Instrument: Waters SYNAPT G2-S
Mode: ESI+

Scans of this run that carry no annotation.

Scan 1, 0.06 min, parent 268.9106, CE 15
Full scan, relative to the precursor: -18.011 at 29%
'100.9788' '573'
'112.8619' '475'
'132.9065' '786'
'139.8676' '737'
'149.9070' '491'
'156.8920' '442'
'167.9868' '459'
'168.9239' '410'
'172.8645' '410'
'174.8058' '344'
'178.9478' '573'
'188.9810' '475'
'190.8608' '377'
'192.8728' '453'
'192.8851' '328'
'192.9161' '393'
'204.7801' '377'
'210.8805' '999'
'210.8956' '540'
'214.8481' '410'
'214.8703' '393'
'228.8972' '344'

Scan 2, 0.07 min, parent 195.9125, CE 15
'102.9481' '404'
'115.0490' '428'
'118.9190' '476'
'135.9437' '595'
'136.9317' '999'
'147.9249' '642'
'151.8981' '473'

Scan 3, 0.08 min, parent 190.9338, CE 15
'101.9403' '470'
'107.0470' '738'
'109.0754' '452'
'110.0802' '428'
'132.9057' '999'
'150.9111' '539'
'153.9088' '357'
'168.9239' '547'
'189.2005' '690'

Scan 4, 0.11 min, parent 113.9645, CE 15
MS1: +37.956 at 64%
'100.4289' '644'
'103.1375' '580'
'105.5507' '999'

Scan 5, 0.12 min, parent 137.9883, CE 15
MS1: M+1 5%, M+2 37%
'109.1003' '999'
'117.3506' '866'

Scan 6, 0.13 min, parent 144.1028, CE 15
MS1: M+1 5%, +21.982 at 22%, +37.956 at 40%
'115.0570' '679'
'144.1010' '999'

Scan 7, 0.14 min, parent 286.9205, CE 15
'111.8897' '85'
'112.9593' '51'
'130.9078' '69'
'131.9513' '45'
'132.9029' '77'
'132.9092' '59'
'150.9138' '62'
'166.9355' '85'
'191.8601' '47'
'192.8676' '80'
'201.0057' '80'
'209.8742' '999'
'209.9347' '66'
'209.9431' '61'
'210.8689' '42'
'210.8777' '69'
'211.8677' '77'
'211.8771' '125'
'227.8829' '585'
'228.8861' '47'
'245.8929' '53'
'250.9080' '51'

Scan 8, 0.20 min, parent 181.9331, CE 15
'100.9585' '929'
'110.5154' '999'
'149.9071' '999'

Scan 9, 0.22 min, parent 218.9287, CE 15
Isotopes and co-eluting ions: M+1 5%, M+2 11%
'114.9554' '172'
'115.9650' '221'
'116.9297' '131'
'116.9344' '123'
'118.9252' '188'
'133.9129' '270'
'139.0533' '999'
'151.9220' '123'
'166.1546' '328'
'169.8858' '344'
'169.9340' '237'
'182.9052' '385'

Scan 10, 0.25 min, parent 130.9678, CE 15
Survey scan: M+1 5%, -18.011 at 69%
'100.4760' '242'
'110.5247' '484'
'115.1367' '290'
'116.4246' '999'
'125.9900' '323'

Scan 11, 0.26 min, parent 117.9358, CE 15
'118.0882' '999'

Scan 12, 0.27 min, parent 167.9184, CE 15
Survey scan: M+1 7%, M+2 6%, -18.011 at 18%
'122.3995' '999'
'130.9535' '678'

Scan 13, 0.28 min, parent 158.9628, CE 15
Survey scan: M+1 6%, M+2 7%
'117.9345' '999'

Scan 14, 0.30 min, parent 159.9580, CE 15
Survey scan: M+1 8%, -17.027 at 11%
'109.1029' '940'
'110.0344' '999'
'111.0702' '501'
'119.9068' '355'
'139.9886' '732'
'149.9553' '669'

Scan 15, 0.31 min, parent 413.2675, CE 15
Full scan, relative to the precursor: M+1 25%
'127.9452' '182'
'158.1195' '221'
'188.8580' '221'
'191.9037' '240'
'193.9067' '307'
'249.8352' '365'
'252.7662' '202'
'265.8043' '470'
'274.2909' '202'
'281.8035' '192'
'283.8395' '269'
'300.3074' '230'
'305.7497' '317'
'306.3206' '211'
'310.1875' '202'
'311.8410' '999'
'332.8522' '336'
'337.8372' '230'
'348.8521' '461'
'357.8200' '288'
'411.2664' '298'
'413.2693' '710'

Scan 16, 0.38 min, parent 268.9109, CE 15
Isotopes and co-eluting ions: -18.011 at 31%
'106.1377' '277'
'128.0066' '407'
'129.9857' '407'
'132.0186' '266'
'132.9040' '277'
'139.1510' '267'
'150.9166' '383'
'166.9327' '267'
'169.9251' '302'
'173.9661' '488'
'178.0777' '267'
'183.8810' '639'
'190.9870' '267'
'192.8678' '395'
'199.2260' '395'
'201.0908' '290'
'203.8086' '546'
'210.8833' '999'
'219.1241' '337'
'234.2109' '302'
'253.9231' '314'
'264.8010' '755'

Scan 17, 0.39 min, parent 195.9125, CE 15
'105.9597' '316'
'108.0539' '749'
'109.8960' '583'
'110.0710' '999'
'118.9233' '250'
'129.8747' '366'
'132.9017' '316'
'136.9301' '655'
'136.9358' '502'
'138.0659' '333'
'138.8503' '450'
'149.8772' '333'
'155.0526' '350'
'156.0456' '250'
'175.0218' '616'

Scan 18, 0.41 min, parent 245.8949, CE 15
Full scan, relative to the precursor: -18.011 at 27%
'128.1541' '87'
'132.9046' '712'
'132.9085' '250'
'133.0827' '139'
'134.9120' '151'
'138.9514' '174'
'144.8676' '115'
'145.9171' '192'
'147.9045' '105'
'148.9232' '134'
'149.9075' '999'
'149.9296' '116'
'150.9141' '337'
'156.9741' '157'
'167.9175' '602'
'172.9227' '209'
'190.9318' '99'
'195.9067' '87'
'204.9642' '157'
'208.9408' '145'
'210.8730' '110'
'214.8432' '105'

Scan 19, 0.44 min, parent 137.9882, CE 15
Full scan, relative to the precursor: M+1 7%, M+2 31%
'122.0321' '785'
'125.6090' '999'
'130.5337' '402'
'133.0501' '428'
'135.6667' '642'

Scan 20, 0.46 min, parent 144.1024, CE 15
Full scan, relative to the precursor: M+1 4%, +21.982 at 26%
'144.1008' '999'

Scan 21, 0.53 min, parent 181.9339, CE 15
'120.9464' '595'
'124.9426' '357'
'135.9857' '547'
'136.9747' '547'
'140.9348' '999'
'155.1205' '523'
'165.1951' '452'
'172.0602' '428'

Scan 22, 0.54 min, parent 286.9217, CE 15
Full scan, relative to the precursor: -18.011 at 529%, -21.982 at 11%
'110.9590' '414'
'111.8941' '338'
'116.9331' '376'
'116.9928' '555'
'126.9751' '768'
'135.9641' '408'
'140.9185' '765'
'141.9183' '331'
'148.9452' '586'
'155.9849' '428'
'156.9125' '631'
'157.8976' '542'
'174.9736' '370'
'178.9542' '809'
'179.9550' '338'
'181.9608' '357'
'184.9073' '574'
'200.8660' '433'
'201.8893' '370'
'202.9178' '586'
'202.9724' '357'
'222.9424' '999'

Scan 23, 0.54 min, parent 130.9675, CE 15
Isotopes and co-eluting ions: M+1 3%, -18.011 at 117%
'107.9180' '999'
'112.9201' '882'

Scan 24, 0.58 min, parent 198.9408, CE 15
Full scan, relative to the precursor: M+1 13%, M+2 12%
'108.0447' '466'
'108.9140' '466'
'110.0714' '253'
'110.9659' '373'
'111.1288' '519'
'114.9558' '453'
'126.9745' '533'
'130.9401' '480'
'132.9286' '253'
'135.9625' '373'
'135.9890' '480'
'136.9275' '303'
'138.9562' '346'
'139.9617' '493'
'140.9189' '999'
'142.9480' '426'
'149.9695' '426'
'155.9382' '253'
'161.0611' '386'
'176.9770' '305'
'178.0543' '492'
'179.0859' '400'

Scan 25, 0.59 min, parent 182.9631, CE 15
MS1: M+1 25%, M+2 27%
'100.9575' '227'
'100.9759' '318'
'110.0839' '216'
'128.0731' '261'
'128.9701' '216'
'131.1558' '999'
'143.1206' '170'
'149.8780' '409'

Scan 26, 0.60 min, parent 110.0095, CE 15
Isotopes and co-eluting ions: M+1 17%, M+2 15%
'109.0773' '999'

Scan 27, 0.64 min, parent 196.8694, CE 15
'110.9975' '999'
'117.0478' '446'
'118.1024' '472'
'120.9329' '554'
'125.9535' '648'
'132.1301' '554'
'133.9754' '554'
'141.1121' '459'
'143.9807' '513'
'157.9543' '500'
'159.9986' '432'
'161.9644' '580'
'162.0608' '580'
'165.1982' '500'
'167.1606' '729'
'170.0939' '972'
'173.0315' '607'
'175.1301' '432'
'175.1876' '378'
'177.1671' '432'
'186.1138' '432'
'186.7987' '472'

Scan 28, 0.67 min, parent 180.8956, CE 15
'100.0751' '726'
'110.0590' '563'
'136.0756' '999'

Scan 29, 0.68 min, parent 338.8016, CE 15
'112.9915' '85'
'114.0667' '214'
'116.0098' '174'
'146.9849' '109'
'156.0769' '94'
'164.9219' '108'
'164.9285' '358'
'177.9984' '124'
'180.8914' '101'
'180.8972' '153'
'180.9073' '94'
'182.0784' '999'
'186.9107' '89'
'196.0187' '144'
'196.8772' '418'
'198.0556' '109'
'202.8867' '99'
'205.0110' '104'
'208.9513' '89'
'218.8596' '154'
'220.8557' '109'
'220.9773' '85'

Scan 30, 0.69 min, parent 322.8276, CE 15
'118.9232' '668'
'142.9484' '529'
'154.0606' '411'
'158.0287' '470'
'171.0006' '911'
'180.9049' '999'
'191.0418' '470'
'193.0087' '470'
'197.0922' '500'
'266.0108' '411'
'266.8818' '441'
'277.1300' '470'

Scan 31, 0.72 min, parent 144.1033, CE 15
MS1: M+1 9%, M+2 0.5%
'102.0555' '20'
'144.1026' '999'

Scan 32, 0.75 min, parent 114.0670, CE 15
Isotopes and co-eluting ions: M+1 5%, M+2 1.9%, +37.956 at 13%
'114.0670' '999'

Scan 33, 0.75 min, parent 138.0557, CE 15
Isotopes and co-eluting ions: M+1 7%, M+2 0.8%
'103.0401' '96'
'110.0607' '42'
'121.0390' '129'
'121.0438' '106'
'123.0580' '126'
'131.9829' '96'
'138.0559' '999'
'138.0595' '290'

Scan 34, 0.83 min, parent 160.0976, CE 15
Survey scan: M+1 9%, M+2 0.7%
'100.0767' '330'
'101.0595' '200'
'102.0576' '88'
'102.0948' '117'
'104.0694' '165'
'106.0675' '136'
'108.0457' '100'
'116.0489' '242'
'117.0549' '171'
'120.0820' '182'
'127.0638' '87'
'142.0871' '312'
'160.0976' '999'

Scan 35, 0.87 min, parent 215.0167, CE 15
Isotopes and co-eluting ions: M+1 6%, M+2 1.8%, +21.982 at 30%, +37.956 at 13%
'112.0733' '191'
'115.0901' '410'
'118.9216' '848'
'125.0698' '219'
'128.0510' '164'
'128.8920' '201'
'131.9633' '283'
'136.9324' '483'
'139.0031' '999'
'139.0845' '173'
'140.0063' '410'
'144.1031' '401'
'145.1044' '273'
'157.8022' '272'
'167.0569' '255'
'170.1164' '173'
'172.1012' '301'
'174.8808' '173'
'183.0387' '137'
'190.0885' '356'
'200.1068' '137'
'201.1000' '128'

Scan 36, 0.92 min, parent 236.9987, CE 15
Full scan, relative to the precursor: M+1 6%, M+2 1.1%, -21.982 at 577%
'104.0194' '446'
'105.9660' '446'
'108.0444' '292'
'110.0719' '400'
'123.9484' '307'
'126.1037' '569'
'128.0659' '413'
'135.0820' '999'
'136.9300' '428'
'137.0593' '584'
'144.1018' '400'
'148.1105' '599'
'154.0504' '784'
'160.9918' '400'
'167.0882' '400'
'170.0930' '676'
'174.9995' '707'
'176.1207' '538'
'177.9254' '307'
'196.0952' '322'
'205.0523' '429'
'213.1613' '304'

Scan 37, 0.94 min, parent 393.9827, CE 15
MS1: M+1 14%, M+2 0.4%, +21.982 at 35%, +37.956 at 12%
'101.9767' '333'
'113.9419' '435'
'127.9564' '290'
'129.9720' '179'
'131.9482' '444'
'143.0019' '169'
'143.9883' '251'
'145.9664' '285'
'155.9508' '179'
'157.9659' '174'
'164.9178' '241'
'173.9592' '352'
'180.8961' '261'
'182.0130' '208'
'196.0615' '246'
'201.9571' '999'
'206.9831' '184'
'209.0069' '193'
'219.1521' '188'
'336.1193' '188'
'342.8850' '246'
'381.8748' '174'

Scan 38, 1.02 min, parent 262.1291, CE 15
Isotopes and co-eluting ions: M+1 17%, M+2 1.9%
'101.9877' '302'
'115.9669' '308'
'119.0501' '453'
'127.1424' '325'
'131.9482' '244'
'136.0777' '569'
'149.0740' '441'
'155.1587' '360'
'160.0202' '325'
'161.0692' '290'
'168.0064' '256'
'174.1046' '267'
'177.0788' '290'
'177.9567' '999'
'182.9805' '256'
'184.0623' '337'
'186.0931' '323'
'198.0713' '267'
'202.0164' '418'
'215.1433' '349'
'218.0795' '256'
'224.9995' '500'

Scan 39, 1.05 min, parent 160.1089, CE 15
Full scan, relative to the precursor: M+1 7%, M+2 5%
'100.0737' '436'
'100.0772' '659'
'101.0376' '288'
'101.0589' '999'
'101.0793' '500'
'102.0578' '557'
'102.0936' '961'
'115.9744' '307'
'116.0487' '519'
'116.0622' '557'
'126.0729' '555'
'131.0127' '903'
'131.8454' '496'
'135.0691' '634'
'138.0549' '653'
'142.0794' '596'
'147.1866' '518'
'148.9398' '634'
'157.9431' '826'
'160.1055' '893'

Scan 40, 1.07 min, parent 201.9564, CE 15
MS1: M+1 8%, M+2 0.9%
'111.9463' '312'
'113.9877' '640'
'118.0693' '406'
'126.0935' '265'
'132.0454' '343'
'134.0795' '281'
'136.9885' '234'
'140.0486' '312'
'143.1552' '671'
'144.1006' '310'
'144.9203' '280'
'158.1309' '999'
'161.9766' '219'
'163.0336' '437'
'170.1278' '343'
'173.0909' '375'
'187.0812' '311'

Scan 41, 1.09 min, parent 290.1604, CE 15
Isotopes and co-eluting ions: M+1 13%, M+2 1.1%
'101.0574' '321'
'111.0447' '539'
'115.0063' '255'
'119.0491' '474'
'121.9912' '211'
'126.0569' '190'
'130.9652' '306'
'132.0814' '204'
'139.0014' '321'
'139.8870' '190'
'151.0373' '168'
'157.0181' '226'
'168.9230' '197'
'171.9495' '226'
'178.9838' '226'
'186.0797' '248'
'209.8863' '999'
'213.8704' '292'
'216.8501' '182'
'227.0906' '430'
'248.9980' '233'
'253.9616' '175'

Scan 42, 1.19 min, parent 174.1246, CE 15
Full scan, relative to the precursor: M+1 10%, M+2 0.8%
'101.9635' '257'
'102.0400' '271'
'102.9258' '285'
'103.9259' '285'
'107.0453' '214'
'110.0226' '271'
'110.9783' '271'
'114.0483' '271'
'117.0574' '371'
'118.9233' '257'
'120.0803' '228'
'128.0496' '214'
'131.0692' '228'
'133.0818' '228'
'136.9276' '297'
'136.9342' '224'
'146.0621' '442'
'156.0475' '485'
'174.1241' '999'

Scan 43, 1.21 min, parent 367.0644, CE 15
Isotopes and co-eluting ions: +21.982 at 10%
'118.9229' '741'
'124.0491' '394'
'125.0201' '439'
'126.9664' '394'
'132.0332' '590'
'132.9917' '605'
'150.0587' '424'
'156.0829' '515'
'160.0380' '636'
'193.0955' '454'
'202.0218' '484'
'203.9978' '969'
'210.2285' '439'
'220.9768' '409'
'230.8776' '651'
'236.0820' '484'
'237.9773' '439'
'264.0281' '757'
'271.3190' '939'
'320.1335' '999'
'356.9608' '545'
'367.0659' '424'

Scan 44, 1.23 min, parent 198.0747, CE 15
'108.0688' '395'
'108.9595' '375'
'110.9737' '603'
'120.9556' '937'
'121.0765' '790'
'125.0224' '999'
'133.0768' '291'
'134.0605' '541'
'138.9622' '312'
'139.0118' '479'
'139.0752' '291'
'140.0112' '432'
'140.9518' '395'
'148.0628' '479'
'151.0885' '603'
'155.0879' '540'
'156.0632' '416'
'156.9374' '291'
'163.0855' '291'
'167.9914' '520'

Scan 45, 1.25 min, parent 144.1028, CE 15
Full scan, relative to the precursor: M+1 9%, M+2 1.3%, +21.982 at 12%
'100.1054' '42'
'105.1354' '68'
'122.9063' '30'
'128.0499' '31'
'128.0722' '35'
'129.0740' '33'
'144.1039' '999'

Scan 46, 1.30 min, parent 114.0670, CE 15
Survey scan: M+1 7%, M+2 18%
'114.0667' '999'

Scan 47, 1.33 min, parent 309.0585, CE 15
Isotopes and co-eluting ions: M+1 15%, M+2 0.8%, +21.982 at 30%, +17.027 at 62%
'123.0483' '386'
'137.9602' '159'
'165.0568' '143'
'165.9741' '148'
'166.0451' '180'
'172.9807' '175'
'173.0310' '185'
'183.9777' '211'
'196.9485' '154'
'201.0774' '153'
'202.1738' '159'
'209.8737' '999'
'210.8765' '402'
'211.0394' '328'
'227.8876' '607'
'229.9543' '196'
'230.8854' '254'
'233.0636' '164'
'236.1279' '211'
'250.9015' '328'
'268.9099' '175'
'297.8981' '164'

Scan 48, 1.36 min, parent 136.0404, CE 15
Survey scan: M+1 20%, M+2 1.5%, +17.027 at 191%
'120.0815' '999'
'121.0376' '749'

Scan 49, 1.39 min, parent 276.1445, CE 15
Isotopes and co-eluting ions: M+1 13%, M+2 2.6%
'104.0139' '556'
'104.0622' '362'
'115.0408' '344'
'116.9289' '282'
'118.9209' '274'
'128.0517' '415'
'132.1015' '247'
'136.9314' '679'
'149.0484' '282'
'171.0954' '327'
'174.0209' '256'
'179.9952' '371'
'192.8912' '291'
'198.0500' '512'
'201.0470' '892'
'201.0655' '274'
'202.1117' '265'
'214.1569' '291'
'219.0505' '388'
'221.0500' '494'
'265.0963' '300'
'276.1456' '999'

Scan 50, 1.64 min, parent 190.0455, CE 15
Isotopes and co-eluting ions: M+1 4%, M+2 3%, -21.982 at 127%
'106.0670' '205'
'107.0497' '274'
'109.0543' '397'
'110.0618' '410'
'114.9486' '452'
'118.0692' '630'
'121.0840' '315'
'128.0542' '329'
'129.0133' '999'
'131.0835' '219'
'132.9039' '383'
'134.0077' '287'
'135.0415' '329'
'137.0598' '260'
'139.0058' '205'
'145.0756' '260'
'146.0617' '821'
'148.0653' '268'
'150.9324' '260'
'164.0707' '260'
'177.0115' '205'

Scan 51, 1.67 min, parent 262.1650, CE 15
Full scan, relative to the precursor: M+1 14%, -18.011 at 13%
'107.0493' '176'
'116.9714' '296'
'123.0156' '256'
'130.0495' '181'
'132.0803' '216'
'133.8289' '368'
'134.9730' '176'
'144.1012' '999'
'144.1792' '215'
'147.0644' '176'
'149.9055' '200'
'150.0906' '176'
'171.0444' '216'
'171.0877' '360'
'185.9051' '208'
'206.8187' '208'
'207.9004' '200'
'209.9159' '272'
'215.0706' '216'
'216.1038' '232'
'220.9732' '216'
'262.1631' '559'

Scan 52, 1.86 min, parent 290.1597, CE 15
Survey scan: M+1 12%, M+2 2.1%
'101.0615' '543'
'102.0638' '758'
'105.0708' '620'
'111.0832' '471'
'115.0530' '448'
'120.0857' '551'
'132.0461' '627'
'134.9753' '655'
'135.0439' '746'
'145.0677' '517'
'152.9873' '425'
'158.0615' '574'
'166.0842' '471'
'171.9807' '551'
'173.0030' '528'
'185.0774' '471'
'186.0923' '655'
'215.0512' '505'
'230.0694' '471'
'274.1106' '446'
'277.0113' '746'
'290.1565' '999'

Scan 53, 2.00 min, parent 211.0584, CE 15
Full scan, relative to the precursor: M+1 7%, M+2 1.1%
'105.0731' '180'
'110.0730' '223'
'120.0698' '283'
'121.0789' '193'
'126.0669' '489'
'133.0769' '180'
'134.0857' '369'
'138.0307' '360'
'139.0376' '558'
'142.1005' '167'
'147.0953' '275'
'149.1069' '251'
'153.8381' '172'
'154.0631' '999'
'164.8793' '167'
'165.1024' '279'
'177.9895' '270'
'195.0938' '167'
'196.0596' '535'
'196.7708' '202'
'206.2588' '167'
'211.0601' '278'

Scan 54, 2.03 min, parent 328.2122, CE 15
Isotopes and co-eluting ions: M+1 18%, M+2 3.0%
'108.0829' '177'
'109.0645' '230'
'110.0595' '500'
'115.0576' '199'
'117.0317' '223'
'121.1027' '273'
'123.0688' '205'
'129.1131' '161'
'138.0918' '425'
'138.0957' '148'
'139.0765' '335'
'146.0240' '205'
'154.0862' '654'
'156.1036' '999'
'166.0499' '425'
'177.0548' '515'
'181.1002' '168'
'229.1100' '208'
'238.0734' '155'
'251.0936' '174'
'278.1025' '152'
'328.2150' '233'

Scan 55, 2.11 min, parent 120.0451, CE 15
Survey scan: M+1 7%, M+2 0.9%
'108.0534' '786'
'120.0460' '999'

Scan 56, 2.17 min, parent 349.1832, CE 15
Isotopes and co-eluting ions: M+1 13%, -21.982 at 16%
'105.0708' '407'
'113.0255' '399'
'124.0735' '380'
'130.0659' '633'
'131.0693' '389'
'131.0872' '999'
'133.0616' '516'
'148.0739' '806'
'152.1115' '574'
'157.0793' '389'
'198.0686' '430'
'200.0022' '448'
'200.0943' '385'
'208.1014' '467'
'214.1012' '380'
'245.1365' '370'
'247.0899' '380'
'259.0825' '452'
'271.0628' '555'
'286.0565' '604'
'287.0795' '379'
'336.1164' '457'

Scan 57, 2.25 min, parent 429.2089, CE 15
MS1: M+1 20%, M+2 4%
'107.0895' '375'
'109.9800' '200'
'111.9620' '195'
'119.0853' '368'
'121.1040' '212'
'137.0286' '300'
'137.0631' '240'
'144.1038' '556'
'147.0838' '288'
'149.0980' '236'
'150.9818' '204'
'160.9697' '281'
'178.9799' '259'
'196.9873' '272'
'199.0302' '323'
'213.9998' '222'
'237.1016' '218'
'253.1441' '363'
'253.1784' '328'
'255.1197' '322'
'337.8981' '213'
'429.2031' '999'

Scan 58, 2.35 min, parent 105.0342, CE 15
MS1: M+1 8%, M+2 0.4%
'105.0353' '999'
'105.0394' '125'
'105.0704' '161'

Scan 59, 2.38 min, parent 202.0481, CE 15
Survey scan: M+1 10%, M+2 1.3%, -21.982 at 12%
'107.9761' '437'
'115.0537' '467'
'121.0876' '455'
'124.0066' '910'
'124.0734' '502'
'128.0647' '627'
'130.0752' '298'
'131.9666' '721'
'133.9820' '309'
'141.0737' '298'
'142.0849' '282'
'144.0954' '314'
'147.0105' '330'
'158.0989' '345'
'161.0834' '282'
'161.9862' '310'
'163.0387' '314'
'164.0046' '408'
'164.0708' '999'
'172.0888' '643'
'176.0948' '361'
'184.1332' '376'

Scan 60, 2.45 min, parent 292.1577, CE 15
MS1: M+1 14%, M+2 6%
'102.0903' '80'
'103.0592' '999'
'130.0860' '294'
'131.0559' '85'
'133.0350' '78'
'138.0932' '68'
'144.1028' '301'
'145.0649' '68'
'145.1041' '163'
'147.0126' '159'
'165.9887' '131'
'169.0188' '87'
'188.9862' '95'
'191.0041' '116'
'192.0093' '87'
'230.1416' '72'
'233.0844' '322'
'234.0887' '101'
'241.1263' '74'
'249.1032' '89'
'274.0909' '104'
'292.1576' '514'
